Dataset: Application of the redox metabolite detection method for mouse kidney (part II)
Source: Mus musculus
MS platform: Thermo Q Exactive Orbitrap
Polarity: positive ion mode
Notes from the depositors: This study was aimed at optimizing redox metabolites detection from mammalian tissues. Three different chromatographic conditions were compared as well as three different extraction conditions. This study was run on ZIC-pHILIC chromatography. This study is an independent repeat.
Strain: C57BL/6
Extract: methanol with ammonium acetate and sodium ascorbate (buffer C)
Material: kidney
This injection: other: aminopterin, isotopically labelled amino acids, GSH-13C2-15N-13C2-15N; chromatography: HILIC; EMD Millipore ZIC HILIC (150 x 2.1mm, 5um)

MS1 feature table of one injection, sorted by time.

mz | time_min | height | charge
149.013 | 3.01 | 1.3e5 | -
449.132 | 3.01 | 1.1e5 | -
206.066 | 3.03 | 8.6e5 | -
298.096 | 3.03 | 7.5e5 | -
400.116 | 3.03 | 6.8e5 | -
311.115 | 3.03 | 6.1e5 | 1
238.075 | 3.03 | 2.0e5 | -
153.091 | 3.03 | 1.7e5 | -
296.098 | 3.03 | 1.5e5 | -
874.785 | 3.05 | 4.7e5 | -
436.160 | 3.05 | 3.9e5 | -
245.149 | 3.05 | 3.1e5 | -
239.148 | 3.05 | 1.5e5 | -
760.640 | 3.05 | 1.4e5 | -
74.098 | 3.05 | 1.0e5 | -
707.541 | 3.05 | 1.0e5 | -
127.112 | 3.08 | 6.7e5 | -
304.211 | 3.08 | 4.7e5 | -
338.181 | 3.08 | 2.6e5 | -
351.122 | 3.08 | 2.3e5 | -
462.146 | 3.08 | 2.0e5 | -
304.248 | 3.08 | 1.8e5 | -
118.086 | 3.08 | 1.7e5 | -
343.136 | 3.08 | 1.4e5 | -
526.293 | 3.08 | 1.4e5 | -
224.065 | 3.08 | 1.2e5 | -
144.138 | 3.08 | 1.0e5 | -
123.050 | 3.10 | 9.1e5 | -
306.064 | 3.10 | 4.6e5 | -
275.160 | 3.10 | 1.5e5 | -
267.118 | 3.10 | 1.5e5 | -
455.178 | 3.10 | 1.4e5 | -
814.626 | 3.10 | 1.3e5 | -
203.128 | 3.10 | 1.2e5 | -
253.191 | 3.13 | 5.1e5 | -
123.042 | 3.13 | 2.3e5 | -
155.081 | 3.13 | 2.3e5 | -
248.185 | 3.13 | 1.8e5 | -
448.290 | 3.13 | 1.4e5 | -
267.134 | 3.13 | 1.2e5 | -
272.095 | 3.13 | 1.1e5 | -
170.117 | 3.15 | 6.2e5 | -
304.299 | 3.15 | 4.7e5 | -
448.363 | 3.15 | 2.7e5 | -
517.429 | 3.15 | 2.6e5 | -
258.170 | 3.15 | 2.0e5 | -
102.055 | 3.15 | 1.7e5 | -
409.183 | 3.15 | 1.7e5 | -
261.090 | 3.15 | 1.7e5 | -
434.195 | 3.15 | 1.6e5 | -
123.091 | 3.18 | 7.5e5 | -
123.048 | 3.18 | 6.2e5 | -
123.018 | 3.18 | 5.5e5 | -
127.050 | 3.18 | 4.3e5 | -
123.064 | 3.18 | 3.8e5 | -
203.139 | 3.18 | 2.7e5 | -
238.020 | 3.18 | 2.6e5 | -
307.222 | 3.18 | 1.9e5 | -
271.590 | 3.20 | 2.1e5 | -
233.186 | 3.20 | 1.5e5 | -
228.087 | 3.20 | 1.3e5 | -
212.164 | 3.20 | 1.0e5 | -
79.041 | 3.23 | 4.4e5 | -
131.016 | 3.23 | 3.8e5 | -
80.049 | 3.23 | 3.4e5 | -
120.066 | 3.23 | 2.5e5 | -
236.185 | 3.23 | 1.5e5 | -
241.093 | 3.23 | 1.4e5 | -
175.048 | 3.23 | 1.3e5 | -
244.154 | 3.25 | 4.7e5 | -
167.093 | 3.25 | 3.4e5 | -
112.076 | 3.25 | 3.1e5 | -
195.101 | 3.25 | 1.9e5 | -
817.591 | 3.25 | 1.8e5 | -
404.128 | 3.25 | 1.5e5 | -
102.037 | 3.25 | 1.5e5 | -
926.815 | 3.25 | 1.3e5 | -
254.102 | 3.25 | 1.1e5 | -
149.042 | 3.25 | 1.1e5 | -
170.092 | 3.28 | 6.4e5 | -
136.039 | 3.28 | 5.1e5 | -
154.050 | 3.28 | 4.9e5 | -
169.133 | 3.28 | 3.6e5 | -
488.395 | 3.28 | 3.4e5 | -
156.065 | 3.28 | 2.1e5 | -
387.077 | 3.28 | 1.7e5 | -
160.097 | 3.28 | 1.6e5 | -
492.405 | 3.28 | 1.5e5 | -
188.128 | 3.28 | 1.5e5 | -
107.070 | 3.28 | 1.2e5 | -
78.034 | 3.28 | 1.2e5 | -
302.196 | 3.30 | 1.0e6 | 1
146.081 | 3.30 | 7.0e5 | -
222.043 | 3.30 | 5.4e5 | -
262.164 | 3.30 | 4.8e5 | -
178.053 | 3.30 | 4.0e5 | -
150.058 | 3.30 | 2.8e5 | -
414.095 | 3.30 | 2.0e5 | -
124.097 | 3.30 | 1.8e5 | -
268.175 | 3.30 | 1.3e5 | -
